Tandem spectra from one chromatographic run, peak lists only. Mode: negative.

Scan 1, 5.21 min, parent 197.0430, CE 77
61.9884:100 76.9702:9 107.9778:6 107.9826:5 126.0561:11 162.8391:7 178.9840:17

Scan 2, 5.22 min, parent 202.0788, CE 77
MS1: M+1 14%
59.0139:100 76.7273:22 85.3971:22 88.3958:21 106.2356:19 132.9281:18 158.1095:27 194.7017:20

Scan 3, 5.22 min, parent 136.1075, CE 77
136.1076:100

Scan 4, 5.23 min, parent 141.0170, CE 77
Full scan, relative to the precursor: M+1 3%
59.0139:100

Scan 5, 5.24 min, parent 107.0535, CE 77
76.0397:100 107.0536:35

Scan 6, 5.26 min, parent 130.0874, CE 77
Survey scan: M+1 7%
86.0247:2 130.0874:100

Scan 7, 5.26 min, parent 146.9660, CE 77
61.9884:100

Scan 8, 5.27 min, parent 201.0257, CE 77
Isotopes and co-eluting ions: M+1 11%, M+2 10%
59.0139:100 157.0357:7 201.0257:13

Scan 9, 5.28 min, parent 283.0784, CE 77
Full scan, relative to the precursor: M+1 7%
59.0139:12 61.9884:100 201.0256:13

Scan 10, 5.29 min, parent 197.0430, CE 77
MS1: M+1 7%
61.9884:100 178.9838:8

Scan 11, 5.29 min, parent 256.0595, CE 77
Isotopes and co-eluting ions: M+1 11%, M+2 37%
57.9758:90 59.0140:87 61.9884:100 88.0405:95 89.0241:53 119.0354:68 138.9317:53 193.9259:47

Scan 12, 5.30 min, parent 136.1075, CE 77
66.0098:1 108.0456:1 136.1076:100

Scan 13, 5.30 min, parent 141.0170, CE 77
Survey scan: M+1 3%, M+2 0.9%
59.0139:100

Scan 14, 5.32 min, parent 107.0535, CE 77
58.0292:4 76.0396:100 107.0535:43

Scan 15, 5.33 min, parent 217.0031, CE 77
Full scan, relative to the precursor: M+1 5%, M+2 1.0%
59.0139:100 174.9925:29 217.0031:21

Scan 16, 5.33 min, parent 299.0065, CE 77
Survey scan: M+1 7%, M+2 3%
59.0139:99 61.9884:6 174.9925:35 201.0257:6 217.0031:100

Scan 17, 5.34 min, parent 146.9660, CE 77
61.9884:100

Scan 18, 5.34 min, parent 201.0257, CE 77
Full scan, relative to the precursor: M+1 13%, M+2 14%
59.0139:100 157.0357:6 201.0256:11

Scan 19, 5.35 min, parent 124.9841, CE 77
45.9935:6 61.9884:100

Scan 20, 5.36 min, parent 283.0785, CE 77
59.0139:53 61.9884:100 157.0358:4 201.0257:46

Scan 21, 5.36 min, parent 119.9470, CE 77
61.9884:100 79.9576:5 119.9474:4

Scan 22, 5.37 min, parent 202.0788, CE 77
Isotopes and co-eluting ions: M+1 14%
59.0139:100 61.9884:9 174.9927:5

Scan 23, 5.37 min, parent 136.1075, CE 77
63.9625:1 66.0098:3 108.0455:2 109.9420:1 136.1076:100

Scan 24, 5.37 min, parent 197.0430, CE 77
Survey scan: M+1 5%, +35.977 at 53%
61.9884:100 178.9838:12

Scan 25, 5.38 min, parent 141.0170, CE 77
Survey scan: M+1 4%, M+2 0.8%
59.0139:100

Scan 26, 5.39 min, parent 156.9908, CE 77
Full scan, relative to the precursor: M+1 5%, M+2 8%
59.0139:100 112.9226:17

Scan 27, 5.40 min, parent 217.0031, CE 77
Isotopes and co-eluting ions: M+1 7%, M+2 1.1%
59.0139:100 174.9925:29 217.0031:19

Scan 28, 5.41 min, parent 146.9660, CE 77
61.9884:100

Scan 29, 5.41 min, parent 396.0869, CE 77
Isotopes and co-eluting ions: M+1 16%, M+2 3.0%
61.9884:100 157.0777:4

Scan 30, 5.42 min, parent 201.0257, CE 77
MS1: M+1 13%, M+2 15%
59.0139:100 157.0357:6 201.0256:11

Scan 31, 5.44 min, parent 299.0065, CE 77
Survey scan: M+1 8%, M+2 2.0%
59.0139:88 61.9884:9 174.9926:30 201.0258:6 217.0031:100

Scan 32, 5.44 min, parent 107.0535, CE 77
76.0396:100 107.0536:41

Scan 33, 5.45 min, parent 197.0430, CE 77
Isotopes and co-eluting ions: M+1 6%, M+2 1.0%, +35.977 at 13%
45.9935:4 61.9884:100 76.9702:5 178.9839:12

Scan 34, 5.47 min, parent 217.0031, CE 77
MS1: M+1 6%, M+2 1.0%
59.0138:100 174.9924:27 217.0030:18

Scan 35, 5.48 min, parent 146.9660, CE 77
61.9884:100

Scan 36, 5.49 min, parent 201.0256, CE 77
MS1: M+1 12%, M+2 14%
59.0139:100 157.0357:7 201.0255:12

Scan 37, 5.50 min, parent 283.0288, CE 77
59.0139:100 61.9884:74 99.9674:5 157.0356:11 201.0256:91

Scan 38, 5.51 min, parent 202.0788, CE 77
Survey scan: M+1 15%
59.0139:100 61.9885:8 159.0335:6

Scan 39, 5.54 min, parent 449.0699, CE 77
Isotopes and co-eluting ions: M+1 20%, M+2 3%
61.9883:28 73.0121:5 79.9575:19 124.0075:16 128.0978:5 131.9442:5 134.0944:5 156.0692:5 157.9775:6 197.9906:8 227.0179:12 254.0049:17 289.9458:5 299.0547:10 331.0620:11 345.0588:100

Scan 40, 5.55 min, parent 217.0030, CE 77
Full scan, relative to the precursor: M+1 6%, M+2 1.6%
59.0138:100 174.9925:27 217.0030:19

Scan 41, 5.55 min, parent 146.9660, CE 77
61.9883:100

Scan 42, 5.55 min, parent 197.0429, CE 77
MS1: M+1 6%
61.9883:100 178.9836:11

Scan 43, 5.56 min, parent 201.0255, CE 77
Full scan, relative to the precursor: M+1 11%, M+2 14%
59.0138:100 157.0355:7 201.0255:13

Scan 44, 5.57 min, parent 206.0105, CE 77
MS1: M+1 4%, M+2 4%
79.9574:36 124.0075:100

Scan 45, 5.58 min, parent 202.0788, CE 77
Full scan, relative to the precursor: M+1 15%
59.0139:100 66.0099:5 156.0785:4 159.0334:10 174.9929:5

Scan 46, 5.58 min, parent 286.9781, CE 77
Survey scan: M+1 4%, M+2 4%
79.9574:33 124.0074:100

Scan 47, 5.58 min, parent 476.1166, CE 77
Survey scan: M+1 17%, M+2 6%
79.9574:34 124.0075:100 229.1347:9

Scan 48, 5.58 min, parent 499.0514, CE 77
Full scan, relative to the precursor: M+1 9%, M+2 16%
79.9574:40 124.0074:100 249.0221:8

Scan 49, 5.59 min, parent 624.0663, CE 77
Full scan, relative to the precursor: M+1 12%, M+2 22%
79.9574:51 124.0074:100 249.0221:29

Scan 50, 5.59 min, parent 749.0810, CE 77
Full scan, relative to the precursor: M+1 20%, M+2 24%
79.9574:54 124.0074:100 249.0220:61

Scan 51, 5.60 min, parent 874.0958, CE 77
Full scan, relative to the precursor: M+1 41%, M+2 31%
124.0075:100 249.0221:54 499.0515:5

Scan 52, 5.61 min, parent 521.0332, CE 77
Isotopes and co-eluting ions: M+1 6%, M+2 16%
79.9574:56 124.0075:100 271.0042:42

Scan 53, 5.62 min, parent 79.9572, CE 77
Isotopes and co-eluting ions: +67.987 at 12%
57.0231:1 62.0680:1 79.9574:100

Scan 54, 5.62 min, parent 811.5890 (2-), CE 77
249.0221:100 250.0247:4 374.0363:9 499.0511:51 500.0535:8 624.0667:19

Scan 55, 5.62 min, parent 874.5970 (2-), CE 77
249.0220:100 250.0249:4 374.0360:9 499.0510:11 624.0659:5

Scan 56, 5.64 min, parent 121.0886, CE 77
121.0298:1 121.0886:100

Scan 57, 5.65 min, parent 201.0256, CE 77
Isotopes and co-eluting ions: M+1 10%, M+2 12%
59.0139:100 157.0357:5 201.0255:12

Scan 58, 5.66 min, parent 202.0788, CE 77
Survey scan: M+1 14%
59.0139:31 121.0886:100

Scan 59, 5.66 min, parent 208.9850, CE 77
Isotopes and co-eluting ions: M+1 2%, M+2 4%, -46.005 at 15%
61.9884:49 79.9574:33 124.0075:100

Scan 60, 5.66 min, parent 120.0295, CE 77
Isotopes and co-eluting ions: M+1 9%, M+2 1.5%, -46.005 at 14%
57.0257:6 58.0290:8 75.0362:100 76.0396:100 79.9574:9 120.0295:16

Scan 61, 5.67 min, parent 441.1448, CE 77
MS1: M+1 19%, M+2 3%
79.9574:35 124.0075:100

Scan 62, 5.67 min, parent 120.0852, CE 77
57.0257:7 58.0290:8 75.0362:98 76.0396:100 79.9574:4 120.0852:67

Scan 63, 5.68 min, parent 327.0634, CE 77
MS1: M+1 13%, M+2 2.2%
61.9884:7 79.9574:39 124.0075:100

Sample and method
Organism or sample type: Mus musculus
MS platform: Thermo orbitrap exploris 240
Time: 24 h
Genotype: control (empty vector)
Treatment: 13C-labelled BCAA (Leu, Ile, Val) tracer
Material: differentiated brown adipocytes
Sample: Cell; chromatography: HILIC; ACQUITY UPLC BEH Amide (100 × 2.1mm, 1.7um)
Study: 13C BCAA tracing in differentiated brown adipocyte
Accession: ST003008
